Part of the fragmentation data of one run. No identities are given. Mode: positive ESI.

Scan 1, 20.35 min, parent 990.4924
- peak 619.3061 I=999
- peak 990.4863 I=834
- peak 859.3972 I=259
- peak 488.2091 I=246
- peak 359.1674 I=139
- peak 602.3009 I=97
- peak 973.4633 I=93
- peak 602.2721 I=89
- peak 859.4275 I=87
- peak 217.1357 I=84
- peak 730.3452 I=68
- peak 469.2500 I=62
- peak 616.3093 I=57
- peak 601.2931 I=56
- peak 732.3907 I=55
- peak 973.5068 I=54
- peak 460.2220 I=51
- peak 245.1349 I=50

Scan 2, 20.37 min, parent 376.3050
- peak 358.2050 I=999
- peak 123.1185 I=260
- peak 98.9799 I=233
- peak 163.0651 I=225
- peak 149.0661 I=72

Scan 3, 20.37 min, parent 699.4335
- peak 369.1947 I=999
- peak 699.4348 I=830
- peak 333.1740 I=175
- peak 211.0631 I=117
- peak 351.1879 I=49

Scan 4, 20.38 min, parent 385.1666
- peak 227.0376 I=999
- peak 349.1495 I=892
- peak 267.0674 I=535
- peak 367.1683 I=297
- peak 211.0404 I=280
- peak 331.1458 I=274
- peak 249.0556 I=185
- peak 281.0956 I=165
- peak 225.0212 I=148
- peak 237.0636 I=145
- peak 209.0294 I=129
- peak 128.9628 I=112
- peak 167.0146 I=109
- peak 245.0470 I=103
- peak 146.9850 I=102
- peak 176.9932 I=94
- peak 185.0166 I=89
- peak 181.0359 I=88

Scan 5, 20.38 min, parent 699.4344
- peak 369.1938 I=999
- peak 699.4319 I=753
- peak 333.1726 I=183
- peak 211.0628 I=108
- peak 251.0933 I=87
- peak 351.1826 I=50

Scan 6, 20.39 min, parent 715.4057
- peak 385.1651 I=999
- peak 715.4009 I=644
- peak 227.0353 I=519
- peak 349.1424 I=502
- peak 367.1552 I=451
- peak 267.0701 I=349
- peak 386.1737 I=87
- peak 350.1543 I=73
- peak 368.1625 I=70
- peak 558.2775 I=57
- peak 539.2476 I=56
- peak 211.0440 I=55
- peak 239.0707 I=50
- peak 331.1410 I=46

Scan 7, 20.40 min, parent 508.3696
- peak 462.1812 I=999
- peak 472.2247 I=606
- peak 467.1475 I=602
- peak 333.2575 I=509
- peak 165.1264 I=477
- peak 146.1094 I=449
- peak 211.1378 I=405
- peak 93.0741 I=358
- peak 211.1225 I=270
- peak 120.0823 I=204
- peak 393.2667 I=184
- peak 67.0588 I=152
- peak 155.1032 I=116

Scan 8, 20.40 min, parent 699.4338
- peak 369.1948 I=999
- peak 699.4327 I=976
- peak 333.1743 I=162
- peak 211.0627 I=90
- peak 251.0971 I=66
- peak 351.1861 I=54

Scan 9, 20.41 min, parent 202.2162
- peak 184.1354 I=999
- peak 202.2134 I=744
- peak 97.9716 I=529
- peak 184.2026 I=468
- peak 56.9481 I=336
- peak 70.0683 I=241
- peak 84.0826 I=211
- peak 57.0749 I=174
- peak 184.1193 I=156
- peak 65.0385 I=139
- peak 84.0460 I=105
- peak 144.0857 I=69
- peak 115.9606 I=62
- peak 100.9349 I=58
- peak 69.0373 I=48
- peak 57.0370 I=43

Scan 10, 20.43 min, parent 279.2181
- peak 149.0233 I=999
- peak 201.0461 I=173
- peak 121.0288 I=82
- peak 65.0410 I=45
- peak 173.0485 I=40

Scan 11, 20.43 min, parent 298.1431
- peak 282.0522 I=999
- peak 266.0187 I=776
- peak 249.9853 I=433
- peak 141.0668 I=198
- peak 190.9993 I=197
- peak 192.0030 I=148
- peak 177.9852 I=143
- peak 204.0146 I=136
- peak 179.9683 I=128
- peak 248.9878 I=113
- peak 186.0863 I=97
- peak 217.1693 I=70
- peak 208.0253 I=69
- peak 77.0405 I=63
- peak 73.0491 I=61
- peak 81.0725 I=43

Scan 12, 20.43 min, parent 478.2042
- peak 401.1580 I=999
- peak 461.1595 I=306
- peak 216.0791 I=252
- peak 231.0975 I=195
- peak 219.1062 I=190
- peak 414.1544 I=131
- peak 211.1304 I=124
- peak 337.0975 I=118
- peak 309.1121 I=100
- peak 183.0675 I=77
- peak 143.0938 I=68
- peak 141.0668 I=68
- peak 217.0914 I=63
- peak 191.0707 I=59
- peak 170.0729 I=56
- peak 232.0983 I=43
- peak 219.0957 I=42

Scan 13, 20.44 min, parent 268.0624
- peak 227.0383 I=999
- peak 174.9750 I=273
- peak 112.9703 I=219
- peak 181.0339 I=201
- peak 207.0141 I=198
- peak 209.0318 I=166
- peak 126.9499 I=129
- peak 81.0654 I=124
- peak 179.0167 I=123
- peak 151.0741 I=113
- peak 150.0524 I=112
- peak 132.9015 I=106
- peak 132.9975 I=106
- peak 56.9433 I=104
- peak 102.9495 I=93
- peak 236.1017 I=70
- peak 56.9704 I=69
- peak 72.9390 I=69

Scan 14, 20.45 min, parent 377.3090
- peak 219.0912 I=999
- peak 211.0611 I=785
- peak 153.0790 I=668
- peak 173.0622 I=533
- peak 245.0950 I=211

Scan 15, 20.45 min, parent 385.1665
- peak 227.0339 I=999
- peak 267.0640 I=574
- peak 349.1500 I=496
- peak 367.1673 I=249
- peak 267.0801 I=217
- peak 209.0202 I=167
- peak 257.0454 I=145
- peak 181.0317 I=141
- peak 245.0434 I=119
- peak 199.0262 I=102
- peak 211.0403 I=89
- peak 237.0234 I=89
- peak 331.1473 I=85
- peak 238.0225 I=83
- peak 146.9933 I=83
- peak 249.0565 I=80
- peak 128.9643 I=73
- peak 225.0251 I=70

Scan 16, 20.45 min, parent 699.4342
- peak 369.1937 I=999
- peak 699.4317 I=764
- peak 333.1738 I=170
- peak 211.0639 I=100
- peak 251.0931 I=55
- peak 351.1841 I=53

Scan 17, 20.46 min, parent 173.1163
- peak 90.9028 I=999
- peak 76.0235 I=434
- peak 67.0571 I=385
- peak 55.9370 I=290
- peak 72.9429 I=284
- peak 90.9770 I=264
- peak 69.0683 I=230
- peak 131.9246 I=191
- peak 62.9852 I=176
- peak 70.0552 I=139
- peak 67.0663 I=136
- peak 55.0602 I=123
- peak 95.0876 I=108
- peak 69.0472 I=92
- peak 55.0555 I=82
- peak 77.0379 I=49
- peak 71.0664 I=47

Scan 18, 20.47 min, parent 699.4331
- peak 369.1924 I=999
- peak 699.4354 I=664
- peak 333.1710 I=164
- peak 211.0609 I=109
- peak 251.0910 I=64

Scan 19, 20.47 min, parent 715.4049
- peak 385.1710 I=999
- peak 715.4073 I=622
- peak 349.1471 I=534
- peak 227.0357 I=464
- peak 267.0671 I=441
- peak 367.1567 I=351
- peak 386.1655 I=114
- peak 350.1454 I=87
- peak 368.1683 I=82
- peak 245.0506 I=69
- peak 348.1376 I=66
- peak 539.2908 I=59
- peak 225.0254 I=53
- peak 228.0395 I=47
- peak 268.0727 I=42
- peak 384.1673 I=42
- peak 557.2869 I=40

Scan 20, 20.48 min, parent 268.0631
- peak 227.0393 I=999
- peak 82.9619 I=321
- peak 209.0241 I=286
- peak 56.9467 I=255
- peak 70.9619 I=202
- peak 195.0151 I=158
- peak 181.0341 I=152
- peak 67.0526 I=139
- peak 86.9548 I=132
- peak 116.0618 I=122
- peak 112.9712 I=90
- peak 225.0132 I=85
- peak 223.0066 I=84
- peak 179.0122 I=75
- peak 72.9378 I=72
- peak 140.9581 I=67
- peak 55.9388 I=42

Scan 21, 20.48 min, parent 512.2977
- peak 340.2865 I=999
- peak 322.2695 I=582
- peak 340.2639 I=69
- peak 198.1509 I=53
- peak 304.2703 I=44

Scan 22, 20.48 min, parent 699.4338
- peak 369.1929 I=999
- peak 699.4296 I=820
- peak 333.1731 I=205
- peak 211.0614 I=71
- peak 251.0935 I=71
- peak 351.1813 I=60
- peak 369.2275 I=48
- peak 369.1477 I=43

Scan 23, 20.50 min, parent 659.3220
- peak 349.1948 I=999
- peak 353.2290 I=824
- peak 315.1310 I=759
- peak 275.2021 I=532
- peak 498.3856 I=239

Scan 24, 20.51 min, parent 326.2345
- peak 326.2345 I=999
- peak 156.0844 I=154
- peak 144.0778 I=148
- peak 135.0389 I=143
- peak 167.0764 I=106
- peak 196.0679 I=57
- peak 129.0696 I=47

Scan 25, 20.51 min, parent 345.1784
- peak 186.0912 I=999
- peak 345.1805 I=540
- peak 91.0586 I=194
- peak 103.0523 I=177
- peak 184.0800 I=158
- peak 291.1946 I=132
- peak 160.1325 I=98
- peak 158.0959 I=97
- peak 188.1062 I=80
- peak 155.1069 I=72
- peak 81.0699 I=70
- peak 144.0824 I=70
- peak 79.0587 I=69
- peak 246.8183 I=61

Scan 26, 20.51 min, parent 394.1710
- peak 326.1459 I=999
- peak 185.0750 I=828
- peak 150.0231 I=678
- peak 336.1835 I=608
- peak 180.9856 I=447
- peak 167.0614 I=429
- peak 185.0599 I=151

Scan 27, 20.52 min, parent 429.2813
- peak 429.2779 I=999
- peak 369.1935 I=112
- peak 211.0623 I=53
- peak 383.1711 I=43
- peak 333.1628 I=40
- peak 305.0772 I=13
- peak 86.0981 I=7

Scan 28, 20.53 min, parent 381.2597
- peak 381.2651 I=999
- peak 268.1539 I=110
- peak 363.2188 I=38
- peak 129.0656 I=30
- peak 241.0610 I=21
- peak 67.0536 I=16

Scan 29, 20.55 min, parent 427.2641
- peak 369.1954 I=999
- peak 333.1718 I=863
- peak 268.0750 I=851
- peak 251.0941 I=749
- peak 386.1667 I=557
- peak 222.0644 I=422
- peak 381.2300 I=369
- peak 267.0677 I=309
- peak 81.0692 I=255
- peak 349.1985 I=177
- peak 309.1207 I=166

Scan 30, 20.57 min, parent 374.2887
- peak 284.0334 I=999
- peak 270.0081 I=974
- peak 267.9968 I=831
- peak 358.0849 I=641
- peak 265.1705 I=551
- peak 328.1610 I=460
- peak 165.0920 I=435
- peak 225.9444 I=382
- peak 338.2656 I=311
- peak 312.1339 I=299
- peak 250.9995 I=268
- peak 217.1549 I=250
- peak 74.0549 I=219
- peak 73.0455 I=217
- peak 115.0361 I=182
- peak 303.1942 I=147
- peak 73.0515 I=145
- peak 67.0611 I=139

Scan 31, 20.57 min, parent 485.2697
- peak 485.2724 I=999
- peak 86.0934 I=15

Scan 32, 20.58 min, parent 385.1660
- peak 267.0691 I=999
- peak 349.1556 I=260
- peak 227.0418 I=245
- peak 349.1396 I=188
- peak 211.0373 I=181
- peak 249.0636 I=154
- peak 239.0733 I=150
- peak 223.0440 I=140
- peak 367.1450 I=134
- peak 227.0282 I=134
- peak 265.0548 I=101
- peak 237.0541 I=96
- peak 156.9954 I=93
- peak 349.1241 I=87
- peak 150.9790 I=86
- peak 209.0117 I=79
- peak 241.0598 I=72
- peak 120.9738 I=68

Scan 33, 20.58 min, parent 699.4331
- peak 699.4319 I=999
- peak 369.1950 I=992
- peak 333.1737 I=141
- peak 251.0943 I=112
- peak 211.0620 I=77
- peak 351.1804 I=77

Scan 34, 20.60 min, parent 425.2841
- peak 425.2868 I=999
- peak 227.0333 I=545
- peak 266.0653 I=418
- peak 244.0391 I=342
- peak 225.0212 I=212
- peak 154.1250 I=165
- peak 228.0399 I=160
- peak 227.0487 I=133
- peak 222.0318 I=132
- peak 138.9844 I=104
- peak 208.9894 I=102
- peak 353.1435 I=100
- peak 155.0129 I=88
- peak 152.1046 I=87
- peak 168.9926 I=69
- peak 277.0534 I=59
- peak 266.0456 I=58
- peak 105.0676 I=36

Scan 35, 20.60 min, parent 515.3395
- peak 369.1942 I=999
- peak 333.1679 I=585
- peak 211.0623 I=432
- peak 251.1017 I=298
- peak 369.2062 I=150
- peak 155.1108 I=146
- peak 223.1023 I=140
- peak 353.2338 I=118
- peak 351.1706 I=117
- peak 351.1972 I=117
- peak 295.2253 I=107
- peak 277.2145 I=104
- peak 369.2278 I=90
- peak 195.0666 I=76
- peak 372.1827 I=60
- peak 163.1080 I=60
- peak 351.0138 I=59
- peak 341.2181 I=58

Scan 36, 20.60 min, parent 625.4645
- peak 353.2246 I=999
- peak 295.1961 I=507
- peak 607.2168 I=437
- peak 282.0474 I=298
- peak 607.3195 I=291
- peak 213.1505 I=259
- peak 185.1309 I=241
- peak 277.2202 I=197
- peak 369.2029 I=170
- peak 295.1537 I=101
- peak 295.2143 I=101
- peak 155.1016 I=74

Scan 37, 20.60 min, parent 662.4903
- peak 277.2182 I=999
- peak 195.1395 I=685
- peak 295.2259 I=627
- peak 213.1445 I=506
- peak 214.1540 I=374
- peak 278.2285 I=335
- peak 296.2303 I=220
- peak 173.1192 I=216
- peak 196.1361 I=205
- peak 278.2115 I=183
- peak 156.1090 I=183
- peak 135.1131 I=170
- peak 121.1021 I=161
- peak 155.1092 I=159
- peak 296.2130 I=126
- peak 99.0804 I=109
- peak 86.1001 I=68
- peak 277.1861 I=61

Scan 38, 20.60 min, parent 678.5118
- peak 295.2248 I=999
- peak 348.2717 I=858
- peak 277.2110 I=560
- peak 155.1063 I=505
- peak 213.1465 I=405
- peak 195.1368 I=290
- peak 173.1163 I=289
- peak 171.1038 I=102
- peak 135.1119 I=75
- peak 313.2433 I=69
- peak 563.2295 I=62
- peak 519.2270 I=59
- peak 171.0974 I=51
- peak 313.1521 I=46
- peak 139.0751 I=46

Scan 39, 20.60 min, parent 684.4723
- peak 353.2287 I=999
- peak 354.2325 I=981
- peak 341.0118 I=96
- peak 429.0881 I=84

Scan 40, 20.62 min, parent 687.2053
- peak 357.1855 I=999
- peak 357.0561 I=200
- peak 353.2343 I=199

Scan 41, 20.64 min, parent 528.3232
- peak 528.3217 I=999
- peak 183.1604 I=131
- peak 166.0883 I=124

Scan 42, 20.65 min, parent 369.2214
- peak 333.1719 I=999
- peak 211.0694 I=605
- peak 251.0938 I=302
- peak 195.0725 I=200
- peak 333.1984 I=196
- peak 207.0923 I=137
- peak 351.1765 I=134
- peak 165.0564 I=122
- peak 308.0683 I=84
- peak 225.0809 I=71
- peak 223.0972 I=71
- peak 57.0370 I=54

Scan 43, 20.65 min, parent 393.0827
- peak 150.0252 I=999
- peak 277.2179 I=776
- peak 98.9855 I=753
- peak 151.0323 I=716
- peak 107.0836 I=603
- peak 67.0559 I=572
- peak 123.0825 I=517
- peak 393.0812 I=462
- peak 161.1242 I=444
- peak 151.0890 I=430
- peak 311.1724 I=411
- peak 81.0718 I=315
- peak 79.0552 I=311
- peak 145.0997 I=281
- peak 121.1006 I=256
- peak 149.0234 I=213
- peak 236.0314 I=179

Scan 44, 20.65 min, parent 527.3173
- peak 167.0663 I=999

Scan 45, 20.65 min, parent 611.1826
- peak 611.1837 I=999
- peak 356.0662 I=402
- peak 355.0716 I=389
- peak 282.0558 I=291
- peak 221.0923 I=238
- peak 267.9933 I=185
- peak 281.0459 I=134
- peak 281.0576 I=100
- peak 267.0083 I=87
- peak 416.0215 I=81
- peak 147.0613 I=81
- peak 372.1107 I=77
- peak 355.0483 I=75
- peak 73.0479 I=68
- peak 283.0319 I=67
- peak 356.0858 I=50
- peak 222.0760 I=40
- peak 401.9713 I=27

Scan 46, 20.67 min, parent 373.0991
- peak 268.9933 I=999
- peak 357.0698 I=370
- peak 73.0473 I=346
- peak 252.9572 I=337
- peak 267.9969 I=253
- peak 74.0518 I=243
- peak 283.0512 I=219
- peak 250.9793 I=181
- peak 266.9934 I=173
- peak 192.9883 I=158
- peak 357.0477 I=123
- peak 207.0312 I=94
- peak 267.0109 I=80
- peak 252.9676 I=78
- peak 250.9625 I=77
- peak 137.0561 I=76
- peak 355.0573 I=61
- peak 337.2047 I=60

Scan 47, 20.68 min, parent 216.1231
- peak 126.0916 I=999
- peak 198.1108 I=777
- peak 71.0498 I=310
- peak 86.0921 I=228
- peak 128.0726 I=208
- peak 70.0688 I=205
- peak 188.1303 I=126
- peak 96.0824 I=120
- peak 92.9039 I=118
- peak 77.0397 I=108
- peak 56.9448 I=93
- peak 142.0903 I=73
- peak 55.0581 I=46

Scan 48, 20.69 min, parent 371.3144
- peak 266.9986 I=999
- peak 250.9664 I=537
- peak 355.0689 I=322
- peak 73.0475 I=266
- peak 281.0514 I=242
- peak 248.9880 I=166
- peak 265.0209 I=124
- peak 133.0109 I=70
- peak 268.9880 I=63
- peak 207.0329 I=62
- peak 222.9402 I=59
- peak 129.0547 I=49
- peak 178.9652 I=44
- peak 206.9987 I=43
- peak 111.0430 I=40

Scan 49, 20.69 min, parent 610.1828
- peak 355.0669 I=999
- peak 266.9968 I=270
- peak 221.0885 I=265
- peak 281.0501 I=244
- peak 400.9804 I=234
- peak 326.9667 I=132
- peak 73.0489 I=97
- peak 147.0660 I=88
- peak 295.0943 I=56
- peak 489.0593 I=54
- peak 265.0211 I=53

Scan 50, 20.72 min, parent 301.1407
- peak 301.1403 I=999
- peak 241.0762 I=155
- peak 195.0672 I=105
- peak 86.0964 I=93
- peak 121.0267 I=83
- peak 179.0173 I=67
- peak 120.0823 I=55

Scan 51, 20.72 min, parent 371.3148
- peak 266.9975 I=999
- peak 250.9681 I=500
- peak 355.0703 I=318
- peak 73.0481 I=315
- peak 248.9867 I=217
- peak 281.0494 I=200
- peak 222.9350 I=188
- peak 265.0202 I=100
- peak 207.0295 I=67
- peak 147.0618 I=64
- peak 149.0461 I=61
- peak 178.9628 I=60
- peak 133.0164 I=54
- peak 205.0172 I=52
- peak 129.0534 I=51
- peak 285.0104 I=48
- peak 101.0588 I=45
- peak 206.9959 I=43

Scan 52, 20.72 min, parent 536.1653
- peak 281.0497 I=999
- peak 147.0639 I=256
- peak 326.9640 I=224
- peak 369.1776 I=204
- peak 503.1136 I=185
- peak 415.0211 I=168
- peak 281.0739 I=148
- peak 519.1322 I=148
- peak 503.0889 I=132
- peak 265.0313 I=115
- peak 207.0257 I=102
- peak 341.0174 I=87
- peak 248.9929 I=74
- peak 221.0772 I=70
- peak 355.2424 I=67
- peak 265.0108 I=57
- peak 223.0665 I=53
- peak 73.0490 I=45

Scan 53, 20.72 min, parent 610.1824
- peak 355.0710 I=999
- peak 281.0479 I=447
- peak 221.0870 I=372
- peak 400.9788 I=243
- peak 353.2313 I=218
- peak 267.0042 I=180
- peak 147.0681 I=147
- peak 265.0326 I=82
- peak 415.0523 I=81
- peak 266.9895 I=66
- peak 415.0117 I=62
- peak 73.0505 I=60
- peak 369.1979 I=58
- peak 267.0163 I=50
- peak 250.9642 I=48
- peak 401.0055 I=40

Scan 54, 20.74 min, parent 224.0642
- peak 208.0315 I=999
- peak 192.0021 I=831
- peak 191.0032 I=337
- peak 163.9660 I=87
- peak 164.9877 I=75
- peak 162.9676 I=68
- peak 161.9519 I=68
- peak 190.0236 I=67
- peak 207.0304 I=63
- peak 190.0314 I=54

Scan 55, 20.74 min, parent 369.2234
- peak 211.0627 I=999
- peak 333.1696 I=826
- peak 369.2252 I=316
- peak 181.0543 I=250
- peak 351.1809 I=242
- peak 240.0673 I=127
- peak 167.0422 I=98
- peak 315.1552 I=90
- peak 229.0724 I=86
- peak 165.0588 I=73
- peak 239.0567 I=63
- peak 97.9707 I=50
- peak 163.0377 I=48
- peak 225.0828 I=47
- peak 153.0181 I=47
- peak 291.1539 I=43

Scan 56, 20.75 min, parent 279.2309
- peak 149.0238 I=999
- peak 201.0443 I=154
- peak 121.0299 I=102
- peak 65.0406 I=75
- peak 93.0360 I=45

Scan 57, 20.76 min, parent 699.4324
- peak 369.1942 I=999
- peak 699.4341 I=745
- peak 333.1724 I=131
- peak 211.0619 I=129
- peak 353.2268 I=78
- peak 351.1827 I=61

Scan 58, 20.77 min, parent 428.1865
- peak 338.2452 I=999
- peak 369.1831 I=915
- peak 351.1619 I=806
- peak 337.2436 I=781
- peak 333.1566 I=760
- peak 387.1616 I=705
- peak 308.2147 I=629
- peak 369.1513 I=551
- peak 211.0604 I=537
- peak 140.9824 I=384
- peak 410.1853 I=375
- peak 370.2029 I=356
- peak 158.9926 I=350
- peak 270.0421 I=304
- peak 211.0502 I=269
- peak 197.0287 I=260
- peak 181.0200 I=187
- peak 387.1721 I=182

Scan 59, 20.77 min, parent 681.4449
- peak 351.2114 I=999
- peak 353.2263 I=744
- peak 351.1871 I=565
- peak 349.1989 I=462
- peak 355.2475 I=326
- peak 681.4477 I=197
- peak 369.1915 I=159
- peak 508.2495 I=147
- peak 353.8583 I=92
- peak 195.1355 I=91
- peak 310.1267 I=86
- peak 355.2813 I=61
- peak 333.1900 I=59
- peak 639.3403 I=41

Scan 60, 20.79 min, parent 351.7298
- peak 333.1744 I=999
- peak 335.1893 I=715
- peak 211.0686 I=681
- peak 207.0944 I=450
- peak 335.2087 I=429
- peak 259.1986 I=390
- peak 137.0299 I=366
- peak 350.0892 I=293
- peak 333.1950 I=285
- peak 79.0534 I=278
- peak 133.9915 I=271
- peak 147.1127 I=190

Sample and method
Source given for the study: vinegar
Acquired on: Agilent 5977B,  TripleTOF5600
Material: commercial vinegar
Project: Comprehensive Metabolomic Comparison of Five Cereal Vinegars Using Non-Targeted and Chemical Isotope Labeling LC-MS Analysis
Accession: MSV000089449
